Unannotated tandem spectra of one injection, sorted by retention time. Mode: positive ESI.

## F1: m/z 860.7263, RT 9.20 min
mz = np.array([195.0365, 397.3795, 549.4894, 561.4415, 563.4623, 573.4877, 575.5098, 587.4692, 589.4857, 601.4951, 601.5208, 615.4778, 800.4471, 800.5000, 802.6467, 825.6100, 843.6984, 860.7256])
i = np.array([8, 4, 9, 13, 12, 4, 8, 10, 11, 4, 6, 4, 12, 3, 3, 4, 29, 100])

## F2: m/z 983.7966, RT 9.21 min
mz = np.array([429.3704, 430.3792, 445.3662, 503.4172, 983.7936])
i = np.array([100, 4, 60, 7, 87])

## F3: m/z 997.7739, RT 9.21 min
mz = np.array([429.3706, 430.3773, 445.3674, 488.4333, 504.4233, 997.7728])
i = np.array([90, 13, 44, 6, 5, 100])

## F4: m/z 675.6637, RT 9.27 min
mz = np.array([360.3517, 638.5728, 640.6249, 642.2856, 658.6368, 675.6593])
i = np.array([39, 4, 100, 7, 6, 11])

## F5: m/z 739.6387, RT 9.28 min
mz = np.array([59.0633, 441.3853, 459.3598, 520.4398, 521.4311, 522.4436, 522.4703, 680.5953, 680.6231, 681.5808, 681.6260])
i = np.array([18, 8, 3, 6, 11, 6, 7, 30, 100, 4, 35])

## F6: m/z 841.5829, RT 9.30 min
mz = np.array([184.0763, 217.0174, 420.2513, 647.5555, 647.5822, 680.6142, 696.5775, 756.5988, 764.5141, 779.5782, 779.6157, 781.5357, 781.5654, 781.5977, 783.5679, 783.5948, 824.7172, 841.5906])
i = np.array([11, 26, 6, 29, 8, 16, 4, 3, 3, 15, 4, 4, 11, 29, 4, 3, 15, 100])

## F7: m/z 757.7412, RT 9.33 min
mz = np.array([83.0874, 100.1128, 184.0704, 337.2389, 338.2434, 355.2542, 356.2558, 397.2938, 637.5507, 675.5885, 696.5851, 697.5800, 757.7374])
i = np.array([3, 30, 1, 8, 7, 2, 2, 1, 1, 30, 4, 27, 100])

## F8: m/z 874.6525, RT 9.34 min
mz = np.array([217.0179, 680.6176, 874.6440])
i = np.array([48, 100, 88])

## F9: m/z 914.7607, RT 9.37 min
mz = np.array([184.0735, 195.0365, 577.5139, 599.4988, 601.5156, 603.5232, 615.4905, 616.4957, 617.5109, 619.5107, 623.4908, 734.7328, 752.7419, 854.5677, 856.7123, 879.7341, 897.7433, 914.7712])
i = np.array([1, 2, 8, 8, 18, 2, 21, 1, 28, 1, 1, 2, 4, 8, 9, 15, 17, 100])

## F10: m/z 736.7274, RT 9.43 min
mz = np.array([59.0630, 179.0016, 194.9976, 431.2812, 437.3606, 439.3750, 449.2936, 463.3780, 465.3944, 519.4429, 549.4879, 577.5154, 637.6642, 678.6644, 683.5643, 701.5708, 719.5873, 736.7235])
i = np.array([10, 8, 3, 12, 17, 5, 5, 19, 5, 5, 7, 49, 9, 4, 4, 34, 17, 100])

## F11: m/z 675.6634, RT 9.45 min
mz = np.array([360.3523, 640.6269, 675.6626])
i = np.array([17, 100, 8])

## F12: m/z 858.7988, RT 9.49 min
mz = np.array([59.0628, 184.0723, 195.0359, 196.0397, 547.4702, 549.4772, 549.4982, 573.4836, 575.4997, 599.5024, 601.5158, 763.5076, 782.7333, 841.6904])
i = np.array([20, 64, 67, 9, 100, 5, 7, 8, 13, 22, 12, 9, 8, 18])

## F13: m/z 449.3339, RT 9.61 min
mz = np.array([59.0632, 116.9710, 195.0364, 197.0394, 254.0882, 255.0897, 372.0549, 386.3385, 449.3380])
i = np.array([100, 5, 13, 9, 5, 4, 6, 4, 72])

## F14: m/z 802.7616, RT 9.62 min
mz = np.array([122.0815, 184.0735, 266.2852, 503.4117, 504.5209, 505.4216, 520.5090, 522.5244, 538.5278, 540.5336, 546.5113, 564.5327, 599.4968, 601.5102, 720.5930, 784.7474, 785.6637, 802.7606])
i = np.array([2, 11, 2, 4, 3, 5, 8, 36, 4, 11, 2, 2, 2, 8, 2, 17, 2, 100])

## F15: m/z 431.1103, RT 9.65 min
mz = np.array([116.9680, 195.0368, 237.0824, 431.1134])
i = np.array([17, 62, 100, 7])

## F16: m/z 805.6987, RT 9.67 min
mz = np.array([59.0627, 184.0706, 341.2932, 493.4282, 505.4940, 519.4440, 622.4800, 704.6415, 720.6121, 745.4993, 745.5306, 745.5798, 746.4739, 787.7500, 787.7780, 788.7834, 805.6990])
i = np.array([14, 1, 1, 1, 1, 1, 1, 1, 1, 3, 4, 1, 2, 2, 1, 1, 100])

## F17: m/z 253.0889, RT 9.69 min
mz = np.array([59.0634, 116.9688, 134.9790, 195.0362, 253.0901])
i = np.array([48, 69, 7, 100, 12])

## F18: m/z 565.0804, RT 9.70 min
mz = np.array([195.0358, 268.9498, 310.9973, 329.0047, 353.0409, 371.0524, 565.0795])
i = np.array([25, 3, 5, 12, 4, 100, 10])

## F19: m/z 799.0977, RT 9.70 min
mz = np.array([217.0181, 393.0350, 411.0450, 587.0682, 605.0726, 799.1036])
i = np.array([57, 4, 100, 4, 29, 17])

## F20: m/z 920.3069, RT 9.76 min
mz = np.array([221.0853, 295.1040, 369.1176, 491.3683, 575.5272, 597.4775, 601.5251, 603.5363, 604.5432, 605.5367, 622.4888, 623.5026, 624.5258, 835.6474, 860.5905, 885.7937, 903.2951, 920.3110])
i = np.array([15, 15, 11, 5, 5, 7, 6, 8, 5, 8, 10, 7, 7, 5, 5, 4, 6, 100])

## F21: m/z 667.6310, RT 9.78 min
mz = np.array([59.0637, 253.0852, 287.2688, 369.1534, 369.3491, 370.3534, 383.3280, 473.3469, 632.5478, 649.6628, 667.6269])
i = np.array([28, 3, 2, 4, 22, 42, 4, 7, 3, 9, 100])

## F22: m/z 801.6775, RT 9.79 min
mz = np.array([184.0721, 217.0150, 264.2701, 412.0440, 521.4541, 719.6559, 739.6229, 743.5526, 783.7416, 784.6091, 784.7435, 801.6774])
i = np.array([29, 1, 1, 1, 2, 1, 4, 3, 1, 2, 3, 100])

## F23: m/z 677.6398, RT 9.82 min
mz = np.array([322.3248, 338.3381, 338.3567, 339.3460, 340.3492, 361.3513, 362.3584, 383.3091, 579.5274, 641.6381, 642.6307, 643.3677, 660.6528, 677.6390])
i = np.array([1, 2, 1, 4, 3, 4, 2, 1, 4, 1, 18, 1, 20, 100])

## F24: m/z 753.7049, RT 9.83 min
mz = np.array([59.0638, 361.2743, 453.3857, 469.3704, 479.4052, 480.4240, 481.4197, 482.4250, 494.4423, 496.4453, 551.5118, 552.5074, 694.5154, 717.7143, 735.7261, 735.7482, 736.6596, 753.6991])
i = np.array([11, 1, 1, 1, 1, 6, 2, 5, 3, 4, 4, 8, 3, 1, 5, 5, 3, 100])

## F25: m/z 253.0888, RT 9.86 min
mz = np.array([59.0637, 88.9382, 116.9689, 134.9787, 195.0372, 253.0924])
i = np.array([45, 3, 74, 6, 100, 11])

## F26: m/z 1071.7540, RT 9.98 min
mz = np.array([116.9678, 195.0356, 849.6866, 877.7007, 1071.7467])
i = np.array([4, 89, 4, 3, 100])

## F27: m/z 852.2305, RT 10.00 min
mz = np.array([546.7657, 547.7610, 548.7719, 549.4878, 549.7735, 569.4468, 570.4565, 571.4597, 610.8864, 611.8780, 612.8840, 613.8771, 622.4915, 623.4891, 816.6501, 849.6933, 849.9517, 852.2192])
i = np.array([3, 30, 25, 4, 11, 5, 4, 5, 2, 16, 9, 2, 2, 4, 3, 24, 5, 100])

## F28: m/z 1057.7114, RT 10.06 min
mz = np.array([116.9693, 195.0371, 204.0208, 355.0640, 863.7000, 870.8004, 871.7482, 875.7043, 875.7425, 876.7181, 899.6904, 899.7418, 953.6850, 975.7512, 1004.6719, 1023.6882, 1040.7197, 1057.7134])
i = np.array([6, 100, 3, 4, 5, 5, 3, 22, 7, 5, 9, 5, 4, 7, 4, 7, 4, 92])

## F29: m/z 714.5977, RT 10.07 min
mz = np.array([161.1313, 367.3372, 369.3515, 385.3457, 714.6006])
i = np.array([3, 18, 100, 16, 43])

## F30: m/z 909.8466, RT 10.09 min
mz = np.array([262.2530, 561.4918, 562.4907, 575.5052, 587.5046, 588.5134, 599.4960, 610.5853, 611.5015, 611.5944, 612.4997, 623.5032, 624.5002, 649.5084, 650.5214, 891.8292, 892.7424, 901.7204])
i = np.array([11, 20, 27, 10, 20, 33, 9, 15, 27, 16, 46, 8, 9, 12, 30, 100, 73, 80])

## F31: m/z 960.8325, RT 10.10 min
mz = np.array([369.3516, 575.4612, 875.7029, 878.7219, 902.7252, 925.7988, 943.7921, 960.8195])
i = np.array([5, 3, 100, 10, 30, 8, 5, 31])

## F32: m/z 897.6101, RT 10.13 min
mz = np.array([261.2221, 262.2257, 263.2374, 337.2744, 339.2899, 576.5052, 597.4862, 598.4896, 599.5009, 600.5038, 601.5177, 602.5201, 604.5354, 624.5024, 626.5189, 862.7339, 880.7426, 894.8848])
i = np.array([8, 4, 5, 5, 5, 4, 47, 67, 71, 88, 51, 71, 4, 4, 4, 17, 100, 7])

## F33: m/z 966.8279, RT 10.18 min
mz = np.array([59.0630, 88.0771, 429.3707, 430.3756, 431.3824, 445.3667, 446.3698, 488.4326, 489.4355, 503.4185, 504.4238, 505.4336, 577.5208, 963.6785])
i = np.array([10, 5, 85, 100, 25, 41, 38, 31, 30, 10, 14, 5, 4, 4])

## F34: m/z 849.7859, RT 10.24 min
mz = np.array([547.4696, 548.4722, 549.4774, 550.4845, 551.4919, 552.4954, 553.5118, 554.5092, 574.4881, 575.4911, 576.4986, 577.5078, 578.5119, 579.5187, 602.5188, 603.5248, 604.5267, 832.7371])
i = np.array([9, 35, 73, 100, 97, 74, 12, 7, 32, 78, 85, 62, 49, 10, 25, 56, 48, 33])

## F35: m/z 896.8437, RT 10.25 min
mz = np.array([203.1796, 269.2263, 287.2377, 313.2737, 337.2737, 339.2881, 549.4846, 573.4839, 575.5016, 577.5167, 597.4862, 599.5002, 601.5176, 623.5016, 625.5193, 861.7264, 879.7407, 893.8864])
i = np.array([5, 6, 9, 8, 5, 4, 7, 3, 100, 35, 22, 39, 13, 39, 7, 4, 40, 3])

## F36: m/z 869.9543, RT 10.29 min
mz = np.array([250.2551, 252.2674, 265.2662, 549.5157, 571.4672, 572.4825, 572.5634, 573.4865, 573.5006, 576.5053, 597.4843, 598.4972, 599.4747, 604.5374, 811.6097, 811.6520, 852.6779, 852.7418])
i = np.array([13, 19, 7, 28, 29, 14, 48, 100, 58, 10, 39, 30, 30, 30, 46, 34, 24, 59])

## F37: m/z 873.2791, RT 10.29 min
mz = np.array([261.2216, 263.2376, 313.2737, 573.4861, 574.4903, 575.5000, 576.5042, 577.5167, 578.5212, 599.5008, 600.5057, 601.5170, 602.5208, 837.7277, 838.7336, 855.7405, 856.7438])
i = np.array([3, 5, 3, 43, 23, 100, 49, 26, 14, 77, 40, 31, 18, 3, 4, 24, 30])

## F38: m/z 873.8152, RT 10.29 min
mz = np.array([261.2219, 263.2373, 264.2411, 313.2744, 573.4863, 574.4892, 575.4999, 576.5032, 577.5171, 578.5198, 599.5007, 600.5042, 601.5181, 602.5196, 604.5369, 838.7349, 856.7430, 870.9665])
i = np.array([7, 9, 4, 6, 46, 62, 78, 100, 32, 47, 64, 92, 34, 56, 7, 16, 88, 9])

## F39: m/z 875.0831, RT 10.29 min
mz = np.array([263.2367, 264.2400, 573.4871, 574.4907, 575.4973, 576.5048, 577.5081, 578.5204, 579.5238, 599.5021, 600.5057, 601.5092, 602.5215, 603.5243, 605.5386, 839.7380, 857.7472, 871.9636])
i = np.array([5, 4, 12, 40, 69, 91, 100, 26, 26, 21, 69, 85, 28, 33, 3, 10, 68, 5])

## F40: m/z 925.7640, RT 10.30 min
mz = np.array([429.3712, 430.3770, 446.3722, 578.5182, 579.5250, 599.5023, 600.5046, 601.5167, 602.5212, 603.5255, 604.5317, 625.5154, 626.5201, 627.5327, 628.5366, 630.5527, 890.7620, 908.7756])
i = np.array([25, 27, 6, 7, 8, 20, 36, 27, 49, 9, 8, 29, 60, 49, 97, 10, 10, 100])

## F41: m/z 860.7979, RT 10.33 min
mz = np.array([263.2375, 561.4860, 563.5013, 573.4877, 575.5021, 577.5188, 587.5024, 589.5172, 601.5168, 603.5335, 825.7296, 843.7405, 858.0034])
i = np.array([5, 94, 100, 9, 45, 6, 46, 19, 96, 11, 4, 21, 4])

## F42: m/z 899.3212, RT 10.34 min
mz = np.array([261.2211, 263.2370, 339.2894, 575.5022, 576.5049, 597.4852, 599.5007, 600.5048, 601.5156, 602.5196, 603.5333, 604.5363, 625.5175, 626.5206, 863.7461, 864.7502, 881.7561, 882.7591])
i = np.array([4, 4, 5, 8, 6, 3, 93, 58, 100, 59, 36, 26, 8, 7, 3, 7, 27, 48])

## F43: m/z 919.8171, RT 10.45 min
mz = np.array([612.8854, 613.8909, 614.8947, 615.8973, 919.8167])
i = np.array([3, 49, 100, 21, 7])

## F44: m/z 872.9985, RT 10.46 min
mz = np.array([551.5002, 573.4857, 575.5015, 577.5180, 599.5017, 601.5145, 837.7237, 855.7383])
i = np.array([8, 36, 100, 14, 60, 26, 4, 29])

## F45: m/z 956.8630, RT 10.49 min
mz = np.array([59.0632, 83.0872, 100.1133, 576.5052, 578.5216, 601.5167, 602.5213, 921.8242, 956.8559])
i = np.array([1, 1, 9, 1, 1, 1, 1, 1, 100])

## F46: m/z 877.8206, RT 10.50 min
mz = np.array([575.5004, 576.5065, 577.5099, 578.5153, 579.5244, 580.5268, 601.5157, 602.5215, 603.5248, 604.5284, 605.5407, 606.5435, 842.7579, 860.7669, 874.9748])
i = np.array([11, 50, 94, 100, 75, 57, 9, 43, 87, 80, 10, 9, 4, 26, 4])

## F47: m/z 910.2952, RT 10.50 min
mz = np.array([577.5079, 578.5152, 579.5310, 602.5231, 603.5281, 604.5281, 604.8340, 605.8397, 606.8452, 607.8522, 608.8593, 609.8655, 610.8701, 611.8757, 612.8817, 613.8939, 910.2978])
i = np.array([1, 1, 1, 1, 1, 1, 2, 16, 22, 19, 17, 12, 11, 7, 4, 1, 100])

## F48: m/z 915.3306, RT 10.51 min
mz = np.array([59.0631, 609.8627, 610.8705, 611.8770, 612.8827, 613.8890, 614.8936, 915.3278])
i = np.array([3, 7, 61, 65, 43, 17, 2, 100])

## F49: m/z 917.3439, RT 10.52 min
mz = np.array([611.8772, 612.8820, 613.8890, 614.8935, 917.3392])
i = np.array([17, 100, 75, 11, 90])

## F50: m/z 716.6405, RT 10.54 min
mz = np.array([369.3515, 370.3550, 371.3581, 699.6005])
i = np.array([48, 100, 62, 4])

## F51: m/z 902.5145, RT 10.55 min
mz = np.array([577.5160, 578.5208, 579.5226, 599.5024, 600.5056, 601.5151, 602.5206, 603.5250, 604.5361, 605.5394, 606.5498, 607.5530, 628.5334, 629.5394, 867.7681, 884.7737, 885.7774, 899.9009])
i = np.array([5, 8, 7, 4, 11, 46, 100, 99, 65, 57, 3, 3, 7, 8, 5, 5, 35, 3])

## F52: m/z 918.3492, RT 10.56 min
mz = np.array([612.8840, 613.8887, 614.8957, 918.3464])
i = np.array([18, 100, 18, 93])

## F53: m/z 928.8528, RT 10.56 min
mz = np.array([577.5172, 578.5204, 579.5229, 601.5122, 602.5206, 603.5286, 604.5358, 605.5396, 626.5201, 627.5291, 628.5360, 629.5403, 630.5506, 631.5562, 654.5500, 655.5556, 893.7787, 911.7947])
i = np.array([12, 32, 27, 12, 16, 30, 44, 43, 10, 34, 79, 99, 29, 38, 25, 34, 14, 100])

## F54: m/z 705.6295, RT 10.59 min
mz = np.array([59.0632, 135.1182, 147.1149, 161.1380, 184.0757, 189.1648, 201.1586, 203.1742, 219.2127, 229.1987, 243.2087, 257.2296, 259.2425, 273.2557, 287.2711, 313.2859, 369.3503, 705.6260])
i = np.array([33, 10, 7, 11, 9, 9, 5, 8, 8, 6, 17, 9, 26, 8, 11, 8, 100, 85])

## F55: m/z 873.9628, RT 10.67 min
mz = np.array([573.4865, 574.4908, 574.5909, 575.5057, 576.5064, 576.6010, 577.5173, 578.5186, 599.4976, 600.5085, 600.5488, 601.5176, 602.5192, 838.7501, 856.7418, 856.8169, 856.8533, 857.7568])
i = np.array([18, 43, 50, 85, 100, 14, 32, 14, 27, 71, 6, 36, 25, 8, 39, 15, 29, 19])

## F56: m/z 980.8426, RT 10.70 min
mz = np.array([122.0815, 184.0714, 604.5322, 605.5390, 679.5458, 679.5787, 681.5448, 681.5759, 683.5875, 786.6076, 958.7794, 962.8789, 963.7971, 963.8389, 963.8908, 966.8595, 977.6964, 980.8477])
i = np.array([19, 3, 2, 1, 3, 3, 2, 2, 2, 21, 2, 1, 3, 5, 1, 1, 2, 100])

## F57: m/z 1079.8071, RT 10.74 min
mz = np.array([116.9684, 195.0354, 1079.8135])
i = np.array([5, 95, 100])

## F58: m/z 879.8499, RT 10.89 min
mz = np.array([577.5162, 578.5200, 579.5317, 580.5349, 605.5483, 606.5515, 862.7909])
i = np.array([53, 92, 55, 90, 53, 100, 3])

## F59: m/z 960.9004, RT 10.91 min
mz = np.array([100.1126, 369.3476, 415.3531, 441.3732, 645.5228, 673.5161, 737.6403, 925.7870, 943.8052])
i = np.array([6, 3, 4, 5, 12, 16, 100, 4, 55])

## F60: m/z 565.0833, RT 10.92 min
mz = np.array([195.0364, 268.9491, 310.9940, 329.0058, 371.0536, 565.0809])
i = np.array([25, 3, 4, 14, 100, 9])

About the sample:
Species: Homo sapiens
Study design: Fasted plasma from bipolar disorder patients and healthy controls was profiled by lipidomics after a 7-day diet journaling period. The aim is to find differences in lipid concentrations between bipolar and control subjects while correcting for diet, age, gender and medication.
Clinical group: healthy control
Method: positive mode QTOF
Material: fasted plasma
Study: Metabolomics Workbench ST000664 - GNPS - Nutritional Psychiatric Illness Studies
